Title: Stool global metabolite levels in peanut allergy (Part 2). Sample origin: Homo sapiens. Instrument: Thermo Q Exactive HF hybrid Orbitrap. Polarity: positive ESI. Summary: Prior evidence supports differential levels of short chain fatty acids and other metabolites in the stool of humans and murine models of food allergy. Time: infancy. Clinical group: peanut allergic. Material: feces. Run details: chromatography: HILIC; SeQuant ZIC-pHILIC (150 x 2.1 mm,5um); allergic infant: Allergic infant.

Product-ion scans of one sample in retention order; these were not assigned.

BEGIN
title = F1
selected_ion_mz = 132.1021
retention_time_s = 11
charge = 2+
mz	Int.
69.0707	7
86.0971	100
132.1021	5
END

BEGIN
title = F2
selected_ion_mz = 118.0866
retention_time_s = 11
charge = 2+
mz	Int.
55.0551	13
56.0504	4
72.0816	100
100.0764	5
101.0601	8
118.0867	12
END

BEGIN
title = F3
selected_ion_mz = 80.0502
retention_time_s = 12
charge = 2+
mz	Int.
53.0395	2
80.0502	100
END

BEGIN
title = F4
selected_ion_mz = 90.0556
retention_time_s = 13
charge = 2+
mz	Int.
70.0660	8
72.0816	100
73.0656	4
79.0748	2
86.3663	2
90.0554	4
END

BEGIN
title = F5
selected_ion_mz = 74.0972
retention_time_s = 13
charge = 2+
mz	Int.
54.1256	1
56.0504	14
57.0344	6
59.7560	1
61.7614	1
69.0509	1
72.3563	1
74.0972	100
77.9418	1
78.7449	1
78.7699	1
78.7746	1
78.8830	1
82.2216	1
82.3137	1
82.3481	1
82.4292	1
82.5155	1
86.0209	1
86.0902	1
86.0960	1
86.1394	1
86.3607	1
90.1600	1
90.1753	1
94.5368	1
94.5494	1
END

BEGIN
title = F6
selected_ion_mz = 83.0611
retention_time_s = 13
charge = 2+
mz	Int.
64.4173	4
69.4846	3
77.9459	3
78.7899	3
78.8429	3
78.8747	4
78.9155	3
83.0611	100
86.1105	4
86.2003	3
86.2384	3
86.3648	3
94.4828	3
99.2783	4
END

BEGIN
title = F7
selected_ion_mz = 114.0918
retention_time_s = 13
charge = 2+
mz	Int.
55.0552	1
57.1701	1
57.2906	1
61.5550	1
63.2054	1
64.4152	1
67.8854	1
68.0502	1
69.0707	5
70.6960	1
71.2569	1
72.0816	1
75.6631	1
78.6742	1
78.8609	1
78.8952	1
78.9199	1
78.9653	1
79.0226	1
79.0550	8
82.3821	1
82.5439	1
82.7628	1
86.0162	1
86.0395	1
86.3131	1
86.3401	1
86.3458	1
86.3631	1
96.0811	4
97.0655	1
114.0917	100
121.7861	1
END

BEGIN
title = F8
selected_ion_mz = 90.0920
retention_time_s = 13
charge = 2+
mz	Int.
70.0660	7
70.6991	3
72.0816	100
73.0659	3
73.2003	3
76.3210	3
79.6449	2
79.7066	2
83.1982	2
90.0920	59
END

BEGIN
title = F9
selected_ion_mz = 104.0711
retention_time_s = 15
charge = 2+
mz	Int.
58.0660	100
58.9355	10
69.0340	15
69.9951	7
70.6941	8
72.9010	8
73.1051	7
79.3099	8
79.3481	10
79.3829	9
79.5757	9
79.5814	8
79.6043	11
79.7279	9
82.9197	10
82.9481	9
82.9972	9
83.1533	8
86.0607	45
86.3635	9
86.6756	9
86.8105	9
87.0450	88
89.6820	9
92.1920	8
95.0921	8
95.3442	8
96.2272	11
104.0713	28
121.7846	12
END

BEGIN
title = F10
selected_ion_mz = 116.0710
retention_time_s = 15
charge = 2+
mz	Int.
70.0659	100
77.9417	2
79.8308	2
83.4108	2
107.8766	2
116.0711	35
END

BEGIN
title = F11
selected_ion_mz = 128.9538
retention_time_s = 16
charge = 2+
mz	Int.
57.8338	2
62.9826	21
64.4154	2
69.9217	2
72.8190	2
79.2714	2
82.9041	2
86.7088	2
86.7153	2
95.3132	2
96.2290	2
109.5067	2
110.3858	2
128.9537	100
130.8083	2
END

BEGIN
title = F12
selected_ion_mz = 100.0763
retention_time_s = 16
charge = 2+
mz	Int.
55.0552	11
56.0505	12
64.4188	1
64.6787	1
64.6965	1
70.0848	2
70.1053	1
72.0817	2
72.9412	1
73.0299	2
73.0415	1
73.0476	2
76.2638	1
76.3141	1
76.3872	1
79.5170	2
79.5418	2
79.5946	2
79.6653	1
79.6928	2
82.0658	3
83.0501	2
83.0618	1
83.0862	15
83.1162	1
83.1897	1
86.3656	1
86.9085	2
86.9303	2
86.9364	1
91.0853	2
100.0762	100
105.1830	2
107.8807	2
END

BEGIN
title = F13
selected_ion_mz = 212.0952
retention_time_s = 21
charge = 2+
mz	Int.
58.0660	4
59.0500	1
64.4113	1
72.0814	4
75.6367	1
77.9373	1
79.0301	1
79.0672	1
79.0823	1
79.2662	1
82.5586	1
82.6077	1
82.6194	1
82.6295	1
82.8072	1
86.4271	1
86.4734	1
86.6447	1
88.0764	1
90.0920	2
90.4990	1
94.8257	1
94.8525	1
94.8590	1
95.0933	1
96.2187	1
115.7865	1
121.7775	1
123.0114	3
136.6900	1
136.7008	1
138.5565	1
183.0469	1
184.4700	1
212.0952	100
219.5686	1
END

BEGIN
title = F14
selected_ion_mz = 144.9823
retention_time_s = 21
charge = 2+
mz	Int.
50.2661	3
58.0496	2
58.9301	3
62.9299	53
64.3876	2
64.4100	3
70.0177	2
70.0241	2
70.0322	2
70.1320	2
73.0561	2
76.0696	3
76.1336	3
76.1998	3
79.3887	3
79.4360	3
79.4807	3
79.5607	2
83.1387	2
86.0971	4
86.9012	3
95.3178	3
100.1684	3
101.6843	2
103.9562	3
121.9664	100
128.1073	10
144.9828	14
END

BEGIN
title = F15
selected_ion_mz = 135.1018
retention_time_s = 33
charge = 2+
mz	Int.
53.9850	22
54.1227	29
71.1602	20
72.9026	21
72.9326	24
73.0658	100
76.2560	26
79.3725	31
79.3779	29
79.4311	30
79.5827	23
82.9182	23
82.9441	36
83.1566	29
83.1623	24
86.7560	36
86.8885	24
86.9837	29
90.9612	26
95.2137	30
100.4534	21
105.2192	23
107.8698	32
115.0224	23
118.8240	24
137.4195	23
END

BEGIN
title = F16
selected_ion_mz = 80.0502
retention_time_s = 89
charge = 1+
mz	Int.
53.0395	1
80.0502	100
END

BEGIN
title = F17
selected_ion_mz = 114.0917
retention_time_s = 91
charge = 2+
mz	Int.
50.3124	1
55.0550	1
58.0667	1
58.9369	1
61.8242	1
68.0499	1
69.0708	6
69.3404	1
70.6970	1
72.0815	2
75.5986	1
77.9429	1
78.5733	1
78.6265	1
79.0547	6
82.0689	1
82.1550	1
82.1647	1
85.8712	1
85.8956	1
96.0813	4
96.2264	1
97.0656	1
100.2097	1
107.8796	1
114.0917	100
128.5747	1
132.1029	1
END

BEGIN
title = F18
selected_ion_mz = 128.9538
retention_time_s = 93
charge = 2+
mz	Int.
51.5648	1
61.9749	2
62.9826	20
64.4068	1
64.4103	1
69.2835	1
70.6177	1
72.1578	1
72.2488	2
72.2583	1
75.4051	2
77.9323	2
77.9371	2
78.5210	1
78.6223	2
78.6665	2
78.6714	2
78.6765	2
78.6984	1
82.1881	2
82.2006	1
82.2572	1
82.3039	2
85.8493	1
85.9646	1
85.9785	2
85.9980	1
86.0259	1
86.3543	1
94.3443	2
94.3668	2
107.8689	1
121.7810	1
128.9538	100
130.7672	1
END

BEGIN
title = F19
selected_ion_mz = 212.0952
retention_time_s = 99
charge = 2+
mz	Int.
58.0660	4
72.0814	4
74.6797	1
77.9121	1
77.9411	1
77.9628	1
81.5148	1
85.1552	1
85.1651	1
85.1831	1
88.0764	2
89.1909	1
90.0919	3
93.4896	1
121.7802	1
123.0111	4
168.0685	1
212.0952	100
END

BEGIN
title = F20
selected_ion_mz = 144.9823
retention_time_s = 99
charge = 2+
mz	Int.
54.1240	3
58.9317	2
58.9346	2
62.9298	47
64.4127	3
75.1231	2
75.1510	2
75.1562	2
77.9397	3
78.3184	2
78.3237	4
78.3292	2
78.3980	2
78.4277	3
78.4567	3
78.4634	2
81.8436	3
81.9492	2
82.0193	2
85.7529	3
86.3578	3
89.6286	3
89.6689	2
89.7570	3
94.1253	2
96.2230	2
98.6278	2
103.6144	2
103.9560	5
107.8731	3
108.9438	2
120.6132	2
121.9664	100
131.6465	3
144.9823	13
153.5519	4
END

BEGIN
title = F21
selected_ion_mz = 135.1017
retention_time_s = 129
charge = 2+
mz	Int.
54.4021	18
73.0655	100
75.0822	21
75.1782	26
75.2018	27
77.9418	24
78.3300	23
78.3859	28
78.4389	27
78.4671	29
78.4782	25
78.4835	38
78.5033	33
78.5085	25
78.5151	28
81.9077	26
82.0329	25
82.0459	21
85.7168	21
85.7643	25
85.7840	36
85.8063	26
86.3613	27
89.6966	22
89.7238	25
94.1451	26
94.1780	23
96.2222	29
96.5914	18
107.8752	23
109.9001	20
132.0631	22
154.0113	28
154.0396	30
END

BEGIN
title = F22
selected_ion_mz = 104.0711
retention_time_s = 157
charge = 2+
mz	Int.
58.0659	51
58.9328	57
62.2221	51
67.0303	50
69.0988	49
70.6928	47
71.8979	50
78.2496	48
78.3086	52
78.3139	53
78.3219	58
78.3520	50
78.4092	84
78.4629	52
81.9042	58
81.9325	54
85.6686	66
85.6991	53
85.7043	65
85.7349	70
86.0607	100
86.3589	62
93.8826	44
96.2210	61
104.0708	94
107.8740	55
END

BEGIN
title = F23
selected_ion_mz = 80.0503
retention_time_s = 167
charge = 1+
mz	Int.
53.0395	1
80.0502	100
END

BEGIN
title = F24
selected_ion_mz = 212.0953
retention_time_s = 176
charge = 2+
mz	Int.
58.0659	5
59.0501	1
64.4091	1
72.0815	4
74.3905	1
77.6353	1
77.6603	1
77.6875	1
77.7644	1
77.9336	1
81.1508	1
81.1794	1
84.9541	1
85.0016	1
88.0763	1
88.9757	1
88.9974	1
90.0920	3
93.2662	1
107.8699	1
121.7745	1
123.0115	3
168.0691	1
210.3071	1
212.0952	100
END

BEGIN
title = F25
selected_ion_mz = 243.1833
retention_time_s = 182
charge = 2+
mz	Int.
52.3342	2
57.0707	10
62.0609	4
64.4087	3
66.4113	2
67.0551	5
74.8392	2
78.1861	2
78.2341	2
81.0704	18
81.5343	2
84.0816	12
85.0655	9
85.3313	2
86.3554	3
93.1147	2
102.0918	42
107.8702	3
120.8408	2
121.7758	3
123.1176	17
131.8870	2
131.9095	3
153.8485	4
172.2897	2
173.1227	4
193.1388	56
215.1516	10
218.0374	3
243.1830	100
261.6872	2
300.3221	7
302.1959	16
312.3052	2
345.2374	15
433.0291	2
END

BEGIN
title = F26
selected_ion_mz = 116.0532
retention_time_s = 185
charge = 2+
mz	Int.
59.9911	92
70.0658	13
77.9364	3
78.3881	2
81.7557	2
86.3554	3
88.0222	100
96.2159	2
116.0534	9
END

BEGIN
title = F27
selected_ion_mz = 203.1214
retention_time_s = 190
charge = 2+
mz	Int.
58.9958	3
59.9911	22
86.0066	35
88.0221	24
116.0532	97
130.0323	100
165.0705	6
166.0779	4
203.1250	14
END

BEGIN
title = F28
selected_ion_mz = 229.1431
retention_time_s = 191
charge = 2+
mz	Int.
55.0551	10
59.9912	2
67.0550	6
70.0659	7
79.0550	5
81.0705	12
83.0862	10
86.0065	10
88.0763	97
91.0548	6
93.0704	3
95.0496	2
97.0652	2
105.0703	8
119.0860	4
121.1015	3
123.1168	4
130.0323	23
142.0683	3
147.1169	25
157.1014	2
165.1276	17
175.1115	5
193.1222	4
211.1329	4
229.1407	100
END

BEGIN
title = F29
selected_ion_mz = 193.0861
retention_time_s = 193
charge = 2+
mz	Int.
79.0548	7
91.0547	4
99.0439	2
103.0543	4
105.0704	21
107.0496	18
131.0495	4
133.0649	100
147.0806	12
161.0599	8
175.0755	18
175.1112	3
193.0865	5
END

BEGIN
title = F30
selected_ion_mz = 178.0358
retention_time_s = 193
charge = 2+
mz	Int.
72.9988	3
88.0222	100
136.0759	4
178.0354	22
END

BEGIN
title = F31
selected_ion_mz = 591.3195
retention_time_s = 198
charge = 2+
mz	Int.
120.0809	3
121.0889	2
136.0757	20
164.0706	3
180.1019	10
196.0990	4
210.1152	6
211.1228	17
223.1228	3
224.1304	6
225.1384	6
239.1535	5
269.1281	3
283.1443	2
301.1547	17
303.1701	5
343.1653	82
466.2338	12
467.2415	5
591.3174	100
END

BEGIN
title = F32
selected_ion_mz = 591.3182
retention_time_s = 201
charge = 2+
mz	Int.
120.0810	2
136.0757	23
164.0705	3
180.1020	3
196.0996	5
209.1063	2
210.1149	7
211.1229	19
223.1226	3
224.1307	7
225.1385	7
239.1543	6
265.1328	2
269.1282	3
283.1437	2
301.1543	4
343.1652	100
466.2338	10
467.2412	5
591.3176	99
END

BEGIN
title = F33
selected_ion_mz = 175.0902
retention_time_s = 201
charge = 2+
mz	Int.
59.9911	3
72.0451	3
86.0066	21
88.0222	100
91.0548	3
105.0703	4
107.0496	3
130.0322	70
133.0648	18
145.0649	5
147.0801	7
175.0902	11
END

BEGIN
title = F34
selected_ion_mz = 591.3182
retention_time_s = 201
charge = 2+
mz	Int.
120.0808	2
136.0757	22
164.0709	3
180.1021	3
196.0994	4
209.1069	2
210.1150	7
211.1230	19
223.1229	3
224.1306	7
225.1384	7
239.1540	6
264.1259	2
265.1340	2
269.1279	3
283.1441	2
301.1545	3
343.1652	86
466.2335	8
467.2414	5
591.3177	100
END

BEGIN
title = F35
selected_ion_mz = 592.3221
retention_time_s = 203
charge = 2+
mz	Int.
120.0810	2
136.0758	18
137.0792	6
164.0706	3
180.1018	2
196.0993	3
197.1038	3
209.1072	1
210.1147	5
211.1223	14
212.1265	8
223.1222	2
224.1293	5
225.1368	7
226.1419	4
239.1538	3
240.1574	3
264.1263	1
265.1316	1
269.1285	2
270.1325	2
283.1433	1
284.1469	1
343.1653	43
344.1685	59
466.2323	2
467.2375	9
468.2446	4
592.3212	100
END

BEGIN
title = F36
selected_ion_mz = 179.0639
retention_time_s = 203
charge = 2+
mz	Int.
73.0294	1
77.5784	1
86.3610	1
97.0399	2
107.8771	1
109.0111	1
135.0140	4
136.0217	14
150.0009	1
163.0321	1
164.0404	8
179.0638	100
END

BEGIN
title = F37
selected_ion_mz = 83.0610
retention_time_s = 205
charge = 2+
mz	Int.
57.4321	16
58.2683	17
58.5500	13
58.9356	13
58.9387	18
61.3138	15
71.9445	14
74.4487	14
74.6494	18
77.9469	15
78.1156	15
81.2333	19
81.3821	18
83.0612	100
END

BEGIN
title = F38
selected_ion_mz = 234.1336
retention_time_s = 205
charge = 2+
mz	Int.
57.0709	3
59.0499	3
67.0552	3
72.0452	3
85.0655	3
87.0447	3
88.0400	5
104.0711	100
116.0346	3
130.0500	6
133.0648	10
175.0751	7
184.0967	9
193.0864	4
198.1124	5
202.1077	17
216.1230	17
234.1339	34
END

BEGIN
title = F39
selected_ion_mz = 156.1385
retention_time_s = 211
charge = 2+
mz	Int.
58.0660	100
83.0499	8
156.1384	47
END

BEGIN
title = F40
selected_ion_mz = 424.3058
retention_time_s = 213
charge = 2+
mz	Int.
55.0551	5
67.0550	5
79.0548	6
81.0707	6
91.0548	9
93.0701	7
95.0859	4
105.0703	11
107.0861	4
119.0856	7
128.0622	3
129.0700	4
131.0859	5
133.1010	4
142.0776	4
143.0856	9
145.1007	7
155.0857	7
157.1013	7
159.1171	3
169.1017	8
181.1011	3
183.1166	4
209.1327	4
227.1429	3
245.1537	8
253.1591	6
271.1689	16
297.1863	3
317.2271	8
335.2363	35
353.2472	100
371.2579	61
389.2682	76
407.2792	33
424.3057	84
END
